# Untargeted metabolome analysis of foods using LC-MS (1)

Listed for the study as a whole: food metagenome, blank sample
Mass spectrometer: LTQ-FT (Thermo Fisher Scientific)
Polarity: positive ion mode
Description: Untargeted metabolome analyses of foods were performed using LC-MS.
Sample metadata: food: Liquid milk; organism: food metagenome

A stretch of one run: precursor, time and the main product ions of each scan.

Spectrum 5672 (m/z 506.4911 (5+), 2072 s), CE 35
589.705, 999
615.950, 791
614.116, 622
611.397, 435
496.253, 389
518.678, 356
616.692, 320
595.988, 310
585.448, 261
459.315, 227
607.256, 196
609.968, 194
484.243, 191
600.468, 163

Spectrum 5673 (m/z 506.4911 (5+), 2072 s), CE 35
616.063, 999
589.689, 900
613.876, 421
496.180, 354
611.527, 316
518.511, 254
1966.776, 201
585.525, 185
459.372, 171
609.571, 156
605.078, 134
691.152, 126
595.857, 116
480.676, 112

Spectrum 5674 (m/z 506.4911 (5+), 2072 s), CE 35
616.163, 999
589.762, 929
614.090, 739
518.745, 379
496.372, 324
611.747, 316
1910.108, 212
595.960, 198
1956.927, 184
459.352, 183
561.632, 178
499.709, 176
691.297, 168
609.644, 165

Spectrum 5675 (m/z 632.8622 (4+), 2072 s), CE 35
604.992, 999
595.944, 988
754.883, 970
754.218, 900
1989.244, 401
1995.848, 353
1963.131, 297
805.961, 296
794.019, 282
600.385, 279
881.829, 236
711.535, 225
816.290, 201
806.895, 199

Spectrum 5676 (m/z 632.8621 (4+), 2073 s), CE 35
754.479, 999
604.987, 489
595.896, 410
806.223, 399
711.784, 221
794.055, 208
755.229, 202
706.017, 201
600.316, 145
794.857, 139
1980.610, 138
816.797, 119
881.611, 113
1013.553, 110

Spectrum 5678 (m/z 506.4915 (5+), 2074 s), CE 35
589.784, 999
616.389, 763
614.037, 747
611.482, 507
1978.496, 486
518.588, 474
496.330, 461
615.786, 461
609.566, 408
600.414, 300
480.552, 261
459.371, 230
1976.967, 221
595.920, 209

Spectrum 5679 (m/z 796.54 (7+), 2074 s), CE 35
917.917, 999
898.453, 631
918.720, 405
1986.101, 379
1997.086, 369
914.505, 362
860.733, 336
838.676, 299
868.190, 285
1999.678, 256
872.868, 253
895.225, 251
901.242, 246
770.295, 243

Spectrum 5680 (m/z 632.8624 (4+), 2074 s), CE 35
754.438, 999
604.948, 615
595.905, 575
794.213, 418
600.466, 247
711.636, 235
1987.938, 205
806.035, 197
938.278, 170
621.716, 161
816.000, 144
825.372, 127
781.678, 107
1932.015, 107

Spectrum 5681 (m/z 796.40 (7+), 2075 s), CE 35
918.062, 999
1991.253, 617
1969.905, 455
770.049, 312
765.282, 293
895.236, 274
860.326, 272
1985.950, 254
882.093, 254
914.413, 214
898.138, 210
1984.462, 204
857.620, 202
1062.332, 184

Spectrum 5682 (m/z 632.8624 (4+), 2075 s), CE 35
754.549, 999
605.033, 586
596.056, 584
794.104, 289
806.201, 226
1997.059, 223
712.148, 220
600.444, 136
881.830, 121
938.356, 105
816.258, 94
621.828, 86
705.995, 83
1013.588, 76

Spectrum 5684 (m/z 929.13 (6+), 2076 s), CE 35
1046.909, 999
1043.649, 400
1080.250, 274
1083.510, 242
1084.576, 238
1937.976, 234
1027.116, 233
1019.859, 208
1023.550, 194
1077.631, 190
1010.184, 187
1054.617, 180
1085.248, 173
1039.397, 154

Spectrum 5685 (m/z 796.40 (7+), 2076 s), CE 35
918.057, 999
765.175, 433
898.037, 313
1925.633, 248
838.808, 200
872.628, 190
770.137, 188
914.275, 173
1062.390, 163
869.650, 148
930.381, 148
1950.236, 145
894.810, 137
940.255, 135

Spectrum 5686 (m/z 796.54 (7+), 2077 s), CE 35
918.076, 999
914.396, 278
898.263, 267
1062.391, 204
841.574, 185
769.921, 184
1009.338, 178
868.071, 171
838.386, 148
860.396, 142
895.680, 141
1943.342, 131
882.073, 127
836.287, 115

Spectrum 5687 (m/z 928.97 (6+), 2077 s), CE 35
1046.878, 999
1027.083, 435
1009.371, 346
1964.497, 344
1043.301, 327
1083.520, 325
1004.495, 265
1039.773, 257
883.946, 206
1969.690, 204
1084.750, 200
1054.815, 194
960.772, 187
915.803, 186

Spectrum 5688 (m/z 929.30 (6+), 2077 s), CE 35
1046.560, 999
1047.325, 577
1079.999, 426
1009.441, 408
898.171, 336
1004.644, 326
917.927, 316
1083.862, 302
1085.064, 278
914.861, 273
916.431, 262
978.789, 261
1040.847, 234
340.315, 233

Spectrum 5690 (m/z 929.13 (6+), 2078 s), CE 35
1047.274, 999
1043.276, 556
1046.553, 457
1083.658, 377
1137.324, 269
978.647, 269
1009.696, 268
1084.716, 261
1080.816, 255
1004.738, 236
1058.229, 230
1994.910, 221
898.020, 200
340.373, 198

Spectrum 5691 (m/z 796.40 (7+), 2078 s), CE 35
917.947, 999
1962.725, 856
765.219, 576
860.404, 512
898.265, 500
878.767, 471
1937.723, 424
914.387, 405
868.129, 371
855.995, 315
850.361, 296
895.147, 262
881.925, 250
1062.316, 249

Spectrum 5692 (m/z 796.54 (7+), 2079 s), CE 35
917.808, 999
918.444, 750
898.265, 725
914.515, 686
1927.442, 653
842.031, 476
860.534, 457
872.680, 454
765.030, 442
769.923, 423
910.459, 408
1062.377, 364
1978.944, 360
864.384, 275

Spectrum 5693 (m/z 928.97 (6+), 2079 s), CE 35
1046.865, 999
978.584, 405
1080.320, 359
1043.354, 251
1027.148, 251
1084.737, 235
1004.405, 224
1009.512, 214
1132.983, 210
1162.740, 210
983.865, 191
1083.541, 189
898.201, 187
1884.185, 183

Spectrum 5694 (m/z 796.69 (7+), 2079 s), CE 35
917.717, 999
918.418, 876
1936.101, 739
898.338, 699
914.738, 490
765.191, 469
769.884, 456
895.074, 417
867.990, 406
1993.175, 402
857.845, 332
860.421, 332
835.910, 242
872.653, 234

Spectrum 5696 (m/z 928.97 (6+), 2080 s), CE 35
1978.247, 999
1046.806, 876
1962.509, 427
1986.110, 400
1980.111, 322
962.245, 270
1027.437, 255
984.145, 238
1971.867, 224
1137.296, 216
1062.433, 216
1080.232, 216
1025.539, 211
1097.495, 198

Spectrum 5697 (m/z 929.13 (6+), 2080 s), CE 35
1047.056, 999
1043.343, 391
1137.567, 290
898.275, 284
1027.071, 277
1080.381, 277
1162.764, 256
1077.481, 254
1957.212, 229
1009.545, 216
1057.937, 206
1006.034, 192
1083.590, 184
1934.431, 176

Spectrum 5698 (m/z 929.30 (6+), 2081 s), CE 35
1046.772, 999
1047.452, 486
1027.201, 400
1043.382, 378
1084.766, 355
1009.848, 239
1083.775, 225
1023.777, 223
962.651, 221
1004.729, 219
1147.446, 210
1077.475, 190
1054.307, 185
1032.865, 184

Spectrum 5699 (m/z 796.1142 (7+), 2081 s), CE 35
918.198, 999
765.238, 401
898.163, 379
873.057, 243
868.169, 182
881.969, 180
865.073, 155
769.653, 150
914.419, 150
841.715, 140
762.307, 132
838.778, 129
922.374, 128
879.078, 125

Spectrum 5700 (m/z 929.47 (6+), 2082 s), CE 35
1046.869, 999
1004.746, 339
898.357, 334
1080.328, 232
1083.528, 217
1147.156, 211
1955.236, 205
1137.823, 184
1043.088, 180
1027.003, 174
1011.326, 173
914.631, 154
888.916, 153
1058.093, 149

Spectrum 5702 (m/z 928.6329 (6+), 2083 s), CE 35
1046.624, 999
1971.566, 631
1004.511, 584
1047.509, 549
980.288, 495
1027.177, 486
1083.591, 476
904.624, 469
1054.371, 449
1062.375, 435
1997.942, 409
1084.680, 407
1009.884, 392
1133.109, 390

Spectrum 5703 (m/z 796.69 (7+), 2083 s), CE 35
918.016, 999
1987.178, 551
1995.176, 422
898.274, 341
1955.242, 295
1885.412, 282
914.290, 208
765.044, 198
1991.552, 159
1896.944, 157
1062.321, 150
922.327, 149
868.102, 147
881.538, 140

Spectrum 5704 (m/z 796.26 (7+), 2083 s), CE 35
917.950, 999
898.165, 403
1983.639, 277
770.013, 235
765.156, 234
914.398, 198
860.564, 185
878.643, 180
872.542, 176
922.420, 164
841.830, 149
838.344, 148
762.236, 124
1084.990, 123

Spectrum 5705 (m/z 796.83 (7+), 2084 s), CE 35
918.323, 999
765.355, 404
898.329, 385
1949.277, 213
1801.420, 190
894.929, 187
769.804, 176
1975.025, 175
881.729, 174
917.538, 172
838.507, 169
921.027, 165
867.967, 164
914.436, 158

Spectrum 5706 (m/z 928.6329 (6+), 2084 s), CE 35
1046.709, 999
1043.319, 441
1080.151, 409
1974.088, 389
1019.932, 384
1058.101, 346
1137.265, 323
1985.801, 299
1157.952, 290
1084.979, 287
1032.017, 281
1994.050, 280
1083.365, 278
1027.192, 257

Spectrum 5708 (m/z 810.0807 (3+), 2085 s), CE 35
1072.873, 999
715.757, 65
898.206, 62
1924.595, 40
1948.237, 39
285.189, 35
748.654, 31
1994.878, 26
1073.873, 26
1122.522, 25
1986.447, 21
1889.513, 17
967.862, 15
1961.456, 14

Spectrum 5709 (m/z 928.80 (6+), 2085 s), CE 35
1046.822, 999
1997.374, 893
1999.804, 519
1043.260, 457
1944.608, 419
1083.727, 403
1026.812, 328
1137.453, 328
1980.808, 312
1918.135, 271
1158.219, 253
1998.632, 224
1058.183, 218
915.553, 211

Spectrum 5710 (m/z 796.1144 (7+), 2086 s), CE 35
918.066, 999
1939.008, 369
1999.877, 324
1973.428, 270
1989.517, 248
898.392, 211
895.287, 194
769.687, 193
1910.045, 183
1009.532, 171
765.329, 167
860.377, 163
1968.112, 150
1986.632, 143

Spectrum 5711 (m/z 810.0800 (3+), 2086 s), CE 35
1072.802, 999
715.569, 92
748.535, 87
898.073, 84
917.668, 71
1988.924, 47
1976.681, 47
1999.338, 35
895.220, 27
1122.428, 26
1977.930, 26
285.093, 25
1881.835, 21
1816.611, 20

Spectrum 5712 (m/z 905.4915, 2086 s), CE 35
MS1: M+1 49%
788.390, 999
770.323, 776
752.341, 555
699.334, 229
869.509, 188
887.354, 149
717.425, 100
734.350, 87
681.404, 72
874.090, 61
600.235, 38
753.314, 37
868.857, 37
851.319, 37

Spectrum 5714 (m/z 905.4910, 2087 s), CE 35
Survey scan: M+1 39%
788.475, 999
770.393, 810
752.303, 520
869.362, 336
699.398, 231
887.505, 169
717.356, 166
734.257, 116
681.355, 77
882.776, 59
874.183, 59
851.608, 52
616.473, 47
682.221, 34

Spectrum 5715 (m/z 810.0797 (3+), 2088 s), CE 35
1072.917, 999
898.197, 270
918.152, 96
1997.047, 61
715.603, 38
1994.144, 34
1981.224, 33
895.066, 33
285.186, 30
748.569, 25
765.015, 22
1122.308, 20
1868.159, 20
889.299, 20

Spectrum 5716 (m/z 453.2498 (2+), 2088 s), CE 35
529.278, 999
788.356, 697
377.221, 566
435.399, 394
428.200, 393
478.320, 359
444.300, 341
394.762, 203
770.274, 170
385.614, 120
616.302, 118
577.449, 98
699.396, 78
511.437, 67

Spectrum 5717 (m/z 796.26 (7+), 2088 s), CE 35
1984.436, 999
1901.790, 436
1981.568, 226
1017.357, 222
842.434, 211
1988.705, 199
855.574, 196
1963.431, 186
868.364, 185
917.909, 183
1886.292, 181
923.072, 174
704.945, 169
751.115, 162

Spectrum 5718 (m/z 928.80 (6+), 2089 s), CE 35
1961.409, 999
1996.132, 679
1938.664, 665
1046.921, 612
1954.184, 579
1971.105, 419
1984.756, 358
1968.553, 337
1999.649, 235
1934.920, 204
1969.398, 197
1994.179, 182
1009.949, 175
1963.994, 155

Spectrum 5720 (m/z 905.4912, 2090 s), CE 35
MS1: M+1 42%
788.389, 999
770.371, 708
752.329, 523
699.485, 178
869.500, 167
887.495, 111
717.362, 95
734.286, 89
681.417, 76
889.966, 55
529.305, 51
705.449, 31
735.338, 26
577.380, 25

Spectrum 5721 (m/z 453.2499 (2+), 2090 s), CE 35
788.374, 999
529.363, 957
377.241, 752
478.270, 590
428.237, 516
444.336, 436
394.702, 395
435.219, 391
616.215, 233
528.720, 150
770.315, 150
717.506, 108
385.725, 107
290.145, 86

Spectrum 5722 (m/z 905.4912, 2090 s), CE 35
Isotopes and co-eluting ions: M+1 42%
788.389, 999
770.393, 685
789.469, 545
752.355, 498
771.453, 463
753.336, 332
869.430, 195
717.301, 170
811.708, 157
718.270, 139
870.420, 113
699.306, 111
888.492, 110
887.399, 98

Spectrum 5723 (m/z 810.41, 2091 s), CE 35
765.031, 999
715.647, 763
774.705, 615
791.048, 504
748.400, 498
285.341, 479
284.115, 413
797.036, 378
770.874, 322
711.277, 321
340.216, 308
618.363, 289
477.007, 256
762.945, 244

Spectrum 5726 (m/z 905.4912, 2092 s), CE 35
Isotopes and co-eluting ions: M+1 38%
788.382, 999
770.383, 588
752.384, 464
789.473, 273
771.391, 202
717.313, 185
753.327, 176
869.433, 144
887.386, 141
811.456, 128
699.261, 109
681.303, 104
734.453, 77
812.126, 70

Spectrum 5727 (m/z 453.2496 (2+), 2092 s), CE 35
529.321, 999
788.321, 661
377.239, 559
435.277, 497
478.161, 393
428.270, 357
444.305, 272
770.489, 152
394.797, 152
385.652, 125
577.080, 124
436.040, 99
616.261, 92
329.236, 57

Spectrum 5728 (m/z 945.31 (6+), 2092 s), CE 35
1077.599, 999
1958.982, 839
1982.635, 283
1997.944, 185
898.249, 172
1073.833, 161
1262.078, 107
1969.561, 94
1065.964, 88
1993.102, 61
1946.663, 60
1076.976, 47
1147.243, 47
1066.723, 47

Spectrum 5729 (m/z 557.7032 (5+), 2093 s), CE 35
664.303, 999
1972.429, 820
1964.288, 751
636.130, 745
1986.099, 681
1913.201, 626
547.238, 415
651.905, 404
659.853, 363
657.976, 346
1997.018, 336
518.466, 307
541.884, 231
655.646, 222

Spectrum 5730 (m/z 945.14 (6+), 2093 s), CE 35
1077.580, 999
1261.744, 278
1932.418, 273
898.270, 191
1975.296, 146
1920.132, 130
1066.385, 105
1074.244, 103
1252.721, 94
1975.907, 92
1257.025, 82
1970.085, 70
1070.157, 66
1297.130, 63

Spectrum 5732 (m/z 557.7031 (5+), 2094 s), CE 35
664.468, 999
659.891, 497
657.890, 406
518.555, 334
1942.355, 277
636.114, 181
1914.121, 163
547.046, 151
651.661, 135
847.736, 131
513.864, 113
831.401, 112
691.511, 107
715.232, 93

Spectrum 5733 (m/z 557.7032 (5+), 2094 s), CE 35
664.467, 999
660.056, 401
546.941, 208
1977.034, 206
518.606, 182
658.323, 165
1906.181, 159
651.764, 122
1941.313, 111
631.596, 105
657.553, 104
691.163, 76
847.865, 76
547.663, 72

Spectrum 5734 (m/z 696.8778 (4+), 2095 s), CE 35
659.919, 999
1965.482, 913
664.423, 546
643.116, 446
841.918, 371
635.621, 289
1996.761, 225
631.529, 220
847.697, 175
875.031, 168
1988.146, 166
655.388, 163
869.417, 161
775.801, 154

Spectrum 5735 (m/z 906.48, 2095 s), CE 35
788.435, 999
811.695, 988
789.417, 754
770.308, 750
771.367, 673
752.294, 541
753.409, 257
717.359, 209
870.448, 196
844.727, 183
699.392, 170
888.480, 154
873.793, 125
868.110, 122

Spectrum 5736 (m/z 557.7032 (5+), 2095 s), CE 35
1969.436, 999
1972.461, 687
664.365, 317
659.838, 313
1934.698, 298
1889.020, 169
631.739, 166
1946.448, 159
657.634, 155
635.876, 152
1989.760, 135
1982.395, 132
847.747, 117
652.385, 111

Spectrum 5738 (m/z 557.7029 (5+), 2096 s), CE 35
664.370, 999
659.853, 488
657.733, 329
1963.840, 199
631.539, 191
546.920, 169
636.113, 167
1941.146, 156
847.751, 152
715.463, 151
518.662, 150
1977.326, 137
542.315, 136
690.938, 122

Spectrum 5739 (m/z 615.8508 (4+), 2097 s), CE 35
583.384, 999
739.813, 667
777.607, 423
555.181, 171
1957.047, 164
600.460, 123
701.836, 66
576.383, 63
658.755, 60
1996.114, 43
1773.603, 40
579.106, 39
647.364, 37
1899.330, 36

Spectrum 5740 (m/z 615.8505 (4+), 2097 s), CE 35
583.331, 999
739.710, 554
777.396, 415
554.981, 205
1944.214, 166
576.216, 145
600.363, 137
1995.851, 75
578.831, 71
572.205, 61
701.675, 54
658.712, 50
1962.999, 48
647.098, 48

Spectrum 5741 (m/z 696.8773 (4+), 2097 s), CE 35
1943.570, 999
659.973, 991
664.396, 918
841.804, 499
847.825, 411
643.071, 375
885.385, 333
875.269, 328
631.750, 280
635.897, 228
638.853, 227
676.367, 221
879.784, 218
688.012, 178

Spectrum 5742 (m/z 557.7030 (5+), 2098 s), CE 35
664.503, 999
660.142, 427
518.541, 358
1999.555, 318
658.126, 282
636.232, 210
1978.361, 209
691.215, 185
1970.917, 162
1974.635, 159
631.746, 141
657.450, 134
848.177, 124
546.551, 120

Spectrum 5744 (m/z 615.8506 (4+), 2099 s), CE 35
583.352, 999
739.825, 636
777.472, 431
555.103, 186
600.321, 115
1907.873, 95
1915.802, 79
701.825, 65
579.136, 65
576.347, 62
1938.597, 47
1985.064, 43
658.791, 36
1879.844, 30

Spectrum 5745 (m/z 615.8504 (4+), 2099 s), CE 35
583.258, 999
739.683, 663
1985.118, 417
777.448, 405
555.026, 217
600.270, 107
1924.590, 106
1927.318, 91
576.297, 88
701.762, 72
1986.236, 71
579.003, 55
740.496, 43
431.784, 40

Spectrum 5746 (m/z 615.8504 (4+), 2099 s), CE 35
583.394, 999
777.621, 411
739.621, 352
740.291, 225
555.090, 207
1982.329, 153
576.258, 98
600.412, 85
701.828, 75
1926.583, 75
1993.801, 72
1940.044, 59
572.244, 53
658.713, 45

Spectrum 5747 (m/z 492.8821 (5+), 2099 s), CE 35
583.296, 999
549.986, 316
739.778, 254
555.075, 238
437.426, 197
465.691, 134
412.637, 79
715.304, 61
1974.788, 56
466.786, 53
480.516, 52
1971.847, 48
506.922, 41
584.324, 39

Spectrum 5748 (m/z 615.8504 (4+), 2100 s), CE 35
583.677, 999
739.712, 599
777.642, 558
583.061, 417
740.472, 289
555.255, 283
600.479, 168
576.395, 131
1912.931, 98
578.969, 73
702.068, 73
771.665, 65
658.535, 49
1822.191, 49

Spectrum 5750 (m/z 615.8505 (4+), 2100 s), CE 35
583.364, 999
739.783, 623
777.559, 350
555.212, 190
1979.903, 129
600.364, 106
576.462, 58
579.063, 54
701.809, 51
1997.884, 45
1973.435, 41
1838.883, 34
771.841, 31
658.569, 26

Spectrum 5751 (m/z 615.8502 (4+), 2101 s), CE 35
583.290, 999
739.675, 743
777.423, 513
555.092, 246
1999.487, 180
576.258, 157
600.377, 144
1911.968, 112
701.745, 95
1998.686, 86
578.992, 71
1994.670, 58
771.511, 52
1838.208, 52

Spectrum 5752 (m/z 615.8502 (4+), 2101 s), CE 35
583.445, 999
739.920, 657
777.592, 454
555.155, 199
600.422, 115
576.465, 80
701.933, 45
1964.912, 42
1994.315, 40
550.079, 39
579.052, 37
1934.009, 34
1979.005, 34
572.151, 33

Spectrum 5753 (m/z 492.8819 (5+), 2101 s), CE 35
583.303, 999
549.955, 331
739.794, 255
555.038, 209
437.440, 208
465.705, 105
1997.616, 103
412.647, 60
480.469, 54
1985.010, 53
430.431, 52
576.315, 52
715.370, 52
584.286, 50

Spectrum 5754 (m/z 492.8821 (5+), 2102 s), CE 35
583.244, 999
549.949, 320
739.691, 313
555.086, 270
437.343, 249
465.655, 112
412.658, 106
715.393, 69
1999.309, 67
576.303, 66
578.854, 57
1983.751, 54
430.404, 52
733.997, 49

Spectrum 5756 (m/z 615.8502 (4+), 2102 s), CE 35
583.464, 999
739.846, 789
777.381, 363
1984.582, 273
555.162, 255
778.035, 154
600.454, 142
576.489, 133
1992.241, 104
1974.853, 87
701.811, 76
582.796, 58
1947.565, 56
572.089, 50

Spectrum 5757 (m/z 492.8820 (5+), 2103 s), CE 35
583.319, 999
549.960, 264
437.439, 249
739.819, 237
555.087, 179
465.717, 112
412.693, 76
1995.235, 76
1928.909, 68
576.462, 67
1944.383, 64
480.564, 60
578.986, 59
550.772, 57

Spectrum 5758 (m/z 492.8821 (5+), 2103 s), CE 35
583.394, 999
550.094, 389
437.481, 261
555.149, 243
739.859, 230
465.627, 112
579.125, 77
1979.410, 74
412.709, 64
715.390, 54
480.547, 49
582.746, 49
430.578, 44
1980.119, 38

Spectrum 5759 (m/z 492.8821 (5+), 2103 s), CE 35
583.226, 999
549.958, 345
739.690, 258
437.340, 237
555.077, 190
1999.751, 135
465.752, 119
578.862, 76
584.046, 69
412.718, 60
430.425, 60
480.429, 58
1986.225, 57
1999.110, 55

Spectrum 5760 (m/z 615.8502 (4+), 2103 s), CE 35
583.502, 999
740.039, 607
778.062, 223
777.323, 222
555.181, 215
576.503, 103
600.493, 100
579.160, 65
1967.250, 50
582.819, 50
550.129, 44
701.659, 41
658.839, 40
702.275, 40

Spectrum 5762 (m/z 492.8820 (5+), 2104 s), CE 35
583.214, 999
549.904, 292
739.682, 249
437.374, 234
555.004, 225
465.657, 163
1985.612, 111
412.601, 79
715.357, 61
584.285, 50
480.400, 49
576.232, 43
602.341, 37
550.727, 37

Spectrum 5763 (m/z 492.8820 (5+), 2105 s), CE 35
583.466, 999
1991.199, 364
550.112, 326
555.138, 274
739.801, 258
437.488, 253
582.865, 149
465.807, 138
1906.688, 108
1980.788, 108
1936.133, 68
412.795, 66
1953.452, 64
579.083, 57

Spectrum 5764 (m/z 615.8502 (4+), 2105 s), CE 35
583.510, 999
739.950, 638
777.358, 286
555.149, 240
777.963, 189
1996.204, 149
1955.232, 124
600.568, 100
582.871, 98
576.409, 86
1947.434, 61
550.099, 57
701.766, 53
1999.864, 46

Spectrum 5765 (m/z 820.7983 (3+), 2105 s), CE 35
777.571, 999
1990.271, 363
1993.597, 191
739.747, 183
1937.379, 144
809.859, 131
771.382, 127
771.994, 126
647.236, 114
1922.296, 112
1906.125, 109
873.739, 108
809.224, 102
1946.574, 95

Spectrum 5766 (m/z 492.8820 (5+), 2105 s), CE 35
583.428, 999
550.024, 247
555.193, 238
739.933, 237
437.463, 237
1994.877, 220
465.739, 108
1985.223, 77
1987.447, 77
412.711, 77
578.934, 68
715.413, 68
576.480, 62
480.512, 53

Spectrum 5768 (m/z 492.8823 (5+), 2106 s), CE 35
583.358, 999
550.057, 280
437.413, 210
739.695, 195
555.062, 160
465.715, 114
579.134, 75
1986.369, 72
412.749, 72
715.318, 56
480.426, 51
576.616, 45
466.816, 42
740.514, 39

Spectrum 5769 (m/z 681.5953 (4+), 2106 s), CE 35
810.187, 999
1989.257, 813
672.889, 603
668.583, 542
850.701, 422
715.278, 410
813.168, 410
563.435, 269
721.505, 269
1832.550, 208
606.612, 204
966.641, 189
763.907, 174
662.585, 167

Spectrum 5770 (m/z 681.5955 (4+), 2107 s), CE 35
810.205, 999
673.015, 704
715.216, 520
668.710, 506
850.960, 502
812.998, 469
606.622, 314
1998.942, 307
721.473, 265
563.391, 223
645.030, 193
662.719, 186
544.544, 170
811.051, 156

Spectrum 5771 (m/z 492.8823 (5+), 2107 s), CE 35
583.494, 999
550.097, 360
555.216, 286
437.582, 251
739.829, 231
465.733, 155
1953.700, 104
1948.478, 89
576.462, 78
412.752, 70
480.582, 70
578.936, 69
715.392, 54
582.809, 54

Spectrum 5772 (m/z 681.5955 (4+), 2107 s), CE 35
810.082, 999
1899.880, 732
672.911, 553
850.617, 456
1933.805, 421
1989.669, 420
812.939, 400
668.478, 355
606.520, 278
1979.082, 254
715.148, 247
721.390, 247
563.378, 218
697.392, 201

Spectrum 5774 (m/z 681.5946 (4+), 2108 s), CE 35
810.168, 999
1954.748, 823
813.065, 430
672.890, 416
668.552, 395
850.608, 361
715.305, 318
721.445, 309
1994.781, 267
606.468, 246
1998.684, 218
563.369, 216
1990.774, 197
697.559, 175

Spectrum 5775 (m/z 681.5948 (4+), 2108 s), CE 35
810.231, 999
672.969, 489
850.765, 485
813.055, 419
715.408, 370
668.571, 352
1876.142, 323
606.594, 288
644.924, 265
721.497, 257
764.074, 208
634.436, 189
563.504, 186
662.692, 178

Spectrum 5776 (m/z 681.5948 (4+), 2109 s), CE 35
810.028, 999
672.784, 599
668.511, 599
812.953, 510
850.622, 410
715.146, 318
606.465, 281
1962.401, 228
810.631, 219
721.651, 216
563.409, 200
638.795, 190
763.829, 181
691.518, 177

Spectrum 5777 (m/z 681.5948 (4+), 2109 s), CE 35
1978.311, 999
673.035, 694
810.699, 635
810.003, 569
668.638, 498
715.388, 456
813.116, 391
1998.947, 353
606.536, 341
850.694, 323
563.504, 209
721.508, 208
662.510, 206
634.462, 191

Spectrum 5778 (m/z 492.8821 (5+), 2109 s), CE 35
583.502, 999
550.070, 393
739.797, 309
555.207, 307
437.431, 229
582.893, 139
465.757, 127
412.688, 114
1946.732, 96
576.567, 72
715.349, 64
480.511, 62
579.179, 59
466.729, 57

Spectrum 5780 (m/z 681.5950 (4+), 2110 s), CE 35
810.208, 999
1988.788, 693
672.854, 535
1894.187, 433
813.021, 379
850.652, 332
668.462, 309
1917.215, 252
1928.498, 235
606.546, 229
721.424, 220
715.239, 213
1986.437, 206
553.556, 167

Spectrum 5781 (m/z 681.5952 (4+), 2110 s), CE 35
810.208, 999
672.938, 646
850.771, 444
668.655, 421
715.226, 405
813.014, 401
1997.698, 303
606.613, 286
966.785, 253
691.620, 239
1985.272, 237
563.395, 232
721.359, 193
1940.077, 187
